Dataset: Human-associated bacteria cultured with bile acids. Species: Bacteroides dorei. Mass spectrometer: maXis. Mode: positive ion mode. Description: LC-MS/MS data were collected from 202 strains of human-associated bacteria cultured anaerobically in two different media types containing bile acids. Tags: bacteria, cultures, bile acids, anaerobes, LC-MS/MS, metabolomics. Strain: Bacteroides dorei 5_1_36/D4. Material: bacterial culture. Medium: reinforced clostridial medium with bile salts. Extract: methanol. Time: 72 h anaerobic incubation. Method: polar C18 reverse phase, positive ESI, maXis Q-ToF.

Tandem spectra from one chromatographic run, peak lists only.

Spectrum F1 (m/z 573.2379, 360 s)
437.2641 100
505.2517 35
438.2711 29
415.2818 27
449.2188 14
101.0707 12
183.0679 12
322.9340 11
357.2751 11
224.8767 10
467.2798 10
157.0833 10
166.9327 10
262.9311 9
441.0740 9
388.8651 9
285.1233 8
489.1964 8

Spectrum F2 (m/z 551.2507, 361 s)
437.2639 100
438.2675 28
415.2764 26
505.2587 19
433.2951 12
86.0967 11
316.8576 11
519.2189 10
495.2142 9
437.3086 9
548.0514 9
516.2280 9
162.9049 8
322.8610 8
164.0732 8
206.9147 8
488.1711 8
549.2758 8

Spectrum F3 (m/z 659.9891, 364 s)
616.1782 100
617.1796 47
618.1967 28
558.1691 21
557.1562 20
658.2126 14
147.1221 13
557.1882 13
547.1371 12
364.8636 12
336.9339 11
400.1819 11
440.8575 11
90.9772 11
416.3483 11
158.9653 11
293.1355 11
190.9202 10

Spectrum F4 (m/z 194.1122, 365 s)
135.0435 100
107.0488 50
136.0469 17
194.1107 13
105.0755 10
105.0430 9
95.0525 8
118.9204 7
155.9754 6

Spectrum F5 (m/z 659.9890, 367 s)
616.1737 100
617.1784 65
557.1600 45
200.9471 14
618.1882 13
158.9576 12
558.1607 12
283.2917 11
559.1609 11
262.9258 11
482.8795 11
242.9395 10
227.1785 9
216.9531 9
318.9894 8
601.1911 8
192.9379 8
211.0970 8

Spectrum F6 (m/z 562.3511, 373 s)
562.3459 100
397.2764 11
128.9539 10
115.0071 8
98.1041 8
415.3036 8
158.9589 8
383.1121 7
216.9202 7
184.8881 7
185.8968 6
243.1240 6
217.0763 6
559.5983 6
410.8554 5
477.8438 5
144.9335 5
488.7787 5

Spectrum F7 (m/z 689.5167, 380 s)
689.5185 100
158.9583 11
226.9544 11
420.8819 8
615.1873 8
484.9755 7
227.0981 7
121.1009 7
264.9307 7
90.9773 6
331.1137 6
438.2010 6
215.9728 6
134.0179 6
346.3018 6
521.7498 6
354.8320 5
235.0942 5

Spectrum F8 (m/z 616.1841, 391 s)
616.1765 100
557.1639 42
558.1666 21
614.1832 10
498.1579 5
559.1695 4
540.0049 3
555.1746 2
415.9655 2
556.1669 1
351.9645 1
558.0162 1
230.9726 1
90.9789 1
543.1517 1
254.0237 1
344.8731 1
613.7642 1

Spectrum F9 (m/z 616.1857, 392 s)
557.1646 100
558.1665 41
614.1851 12
555.1614 6
544.1624 3
558.0116 3
475.9848 3
559.1613 3
539.9886 3
556.1732 3
557.0635 3
433.9738 3
500.1596 3
229.9228 2
498.1253 2
571.1751 2
351.9569 2
462.8404 2

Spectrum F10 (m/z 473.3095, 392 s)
473.3094 100
403.2993 10
132.9840 10
213.1227 10
306.0929 10
277.0894 8
200.9441 7
130.0520 7
444.7725 7
246.0746 6
85.0275 6
135.0033 6
171.1190 6
435.1079 6
416.2843 5

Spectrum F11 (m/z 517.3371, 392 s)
517.3340 100
242.8446 15
95.0470 11
211.2283 9
319.7375 9
120.9896 8
224.8780 8
184.8881 8
459.3246 7
125.0177 7
296.0648 7
302.1396 7
105.1108 7
227.9889 6
386.8108 6
313.0568 6
455.2300 6
252.8770 6

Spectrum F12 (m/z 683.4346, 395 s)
683.4297 100
521.1438 19
594.1627 12
656.1781 12
128.9521 11
657.1694 9
539.1445 8
252.8674 8
616.1790 7
346.2382 7
437.1973 7
613.3631 7
457.2390 6
522.1692 6
283.1029 6
427.7520 6
499.2035 6
140.0675 6

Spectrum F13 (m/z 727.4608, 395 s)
727.4545 100
226.9538 20
320.8618 17
388.8482 16
403.2026 12
321.8777 10
682.4271 9
379.0031 9
244.9410 8
337.1833 8
389.0578 8
410.1586 8
634.2858 8
345.2399 7
543.4840 7
200.9530 7
387.1617 7
681.1294 7

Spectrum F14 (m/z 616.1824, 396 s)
616.1750 100
557.1646 48
558.1655 23
614.1764 10
555.1733 5
559.1722 4
498.1563 3
544.1639 3
556.1728 3
500.1649 2
540.0035 2
201.9608 2
558.1150 2
540.0342 2
385.7938 2
613.7197 1
614.2319 1
558.0139 1

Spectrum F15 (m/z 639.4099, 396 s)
639.4080 100
190.0839 7
636.1490 6
199.0042 5
426.8293 4
637.3384 4
170.9610 4
158.9652 4
602.8692 4
242.8546 4
215.0911 3
257.1871 3
529.1428 3
618.1421 3
302.8597 3
326.8297 3
315.0959 3
367.8362 3

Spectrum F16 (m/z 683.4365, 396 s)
683.4401 100
522.1403 26
521.1351 23
638.1573 20
345.2321 16
119.0890 13
656.1652 13
565.1070 11
612.2081 11
216.9368 10
223.8849 10
635.1512 10
414.7783 10
264.9409 9
347.2150 9
594.1828 9
413.2641 9
616.1927 9

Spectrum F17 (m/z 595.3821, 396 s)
595.3840 100
184.8913 28
320.8676 16
348.9581 10
216.9496 10
388.8409 9
80.9491 8
284.8442 8
362.8654 8
341.2052 7
558.1472 7
349.1391 7
110.0734 7
190.9222 6
338.3437 6
425.7552 6
184.0775 5
200.9593 5

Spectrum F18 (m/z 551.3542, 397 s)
551.3553 100
437.2693 14
128.9554 9
90.9766 8
228.8780 6
95.0858 5
345.2310 5
373.1792 4
548.5973 4
298.3409 4
437.1180 4
244.8625 4
457.1622 4
434.2445 4
243.1214 4
416.0211 4
548.4044 4
390.8935 4

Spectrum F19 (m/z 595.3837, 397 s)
595.3854 100
252.8760 23
184.8892 18
352.9331 9
128.9584 8
534.7646 8
401.9195 8
391.2369 7
311.2974 6
346.7341 6
156.0718 6
216.9118 6
409.1041 6
534.1510 6
586.3747 6
320.8705 6
525.2889 6
190.9227 6

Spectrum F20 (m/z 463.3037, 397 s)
463.2993 100
90.9752 18
327.0659 8
174.1313 8
338.1597 7
184.8889 7
111.0386 6
377.1775 6
281.0413 6
136.0723 6
181.0850 6
228.1102 6
343.2129 6
262.8642 5
439.8339 5
158.9633 5
185.8943 5
337.1706 5

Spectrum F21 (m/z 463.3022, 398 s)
463.3033 100
184.8934 16
142.0688 11
337.1581 11
121.1057 11
102.1271 10
290.1752 10
237.0896 9
151.0771 8
186.0834 8
187.1140 8
165.9899 7
338.1636 7
460.3293 6

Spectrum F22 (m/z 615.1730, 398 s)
557.1627 100
558.1679 38
559.1611 10
555.1614 8
498.1576 8
543.1470 5
163.1165 4
145.9099 3
459.3871 3
497.1264 3
598.1774 3
416.2471 3
555.5660 3
572.1423 3
465.7080 3
532.6215 2
544.1394 2
158.9646 2

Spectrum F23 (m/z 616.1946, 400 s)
557.1640 100
558.1653 46
614.1816 19
555.1676 12
540.0009 9
226.9565 7
343.2253 6
559.1719 6
455.9962 5
614.0779 4
90.9768 4
614.0035 4
229.9303 4
468.8189 4
303.8956 3
483.6666 3
497.0082 3
284.8188 3

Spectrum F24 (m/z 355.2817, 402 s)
355.2819 100
80.9470 14
158.9652 11
103.0206 11
119.0509 8
161.1337 8
90.9750 7
125.0443 7
157.1051 6
121.1031 6
163.1477 6
213.0047 6
133.1048 6
107.0876 6
81.0688 6
133.0656 6
297.1122 6
185.8899 5

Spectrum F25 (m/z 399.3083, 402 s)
399.3106 100
184.8858 16
85.1004 9
397.4367 9
171.0104 8
148.0400 8
333.2314 8
166.1623 6
109.0998 6
397.3045 5
353.2445 4
344.2225 4

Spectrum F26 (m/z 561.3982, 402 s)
561.3918 100
184.8907 26
559.5226 12
279.1221 12
349.2269 12
225.8817 11
126.9792 10
200.9483 10
224.9528 10
264.2630 9
111.1173 8
559.4951 8
342.8130 7
416.2917 7
307.1870 6
437.3532 6
558.4437 6
237.0864 5

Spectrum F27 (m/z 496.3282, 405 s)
158.9636 100
226.9549 45
90.9765 41
496.3344 26
331.2185 14
494.2406 10
270.3193 10
343.2346 9
494.4026 9
155.0904 9
160.9771 9
240.1983 8
393.2215 8
107.9681 8
225.9670 8
269.2072 8
312.8221 7
346.7856 7

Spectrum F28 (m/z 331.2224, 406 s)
331.2193 100
128.9550 12
168.0045 12
250.0645 11
256.0627 9
85.1017 9
251.0740 8
137.0080 7
82.0277 7
206.1087 7
197.0818 7
153.0000 6
273.1118 6
171.0130 6
273.0579 4
121.0157 4

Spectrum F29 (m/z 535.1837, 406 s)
331.2220 100
332.2234 29
532.3825 11
399.2051 10
256.2660 9
198.1291 7
371.2359 7
310.8468 7
486.4432 6
282.2967 6
467.1970 6
406.9628 5
245.1444 5
311.2988 5
200.9411 5
264.2665 5
224.8868 4
264.8604 4

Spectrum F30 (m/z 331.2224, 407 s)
331.2197 100
128.9543 24
104.9915 13
237.1362 12
206.0561 11
109.1015 8
257.0658 8
196.1755 7
329.1545 7
258.0685 7
230.1509 6
263.0619 6
158.9620 6
80.9469 5
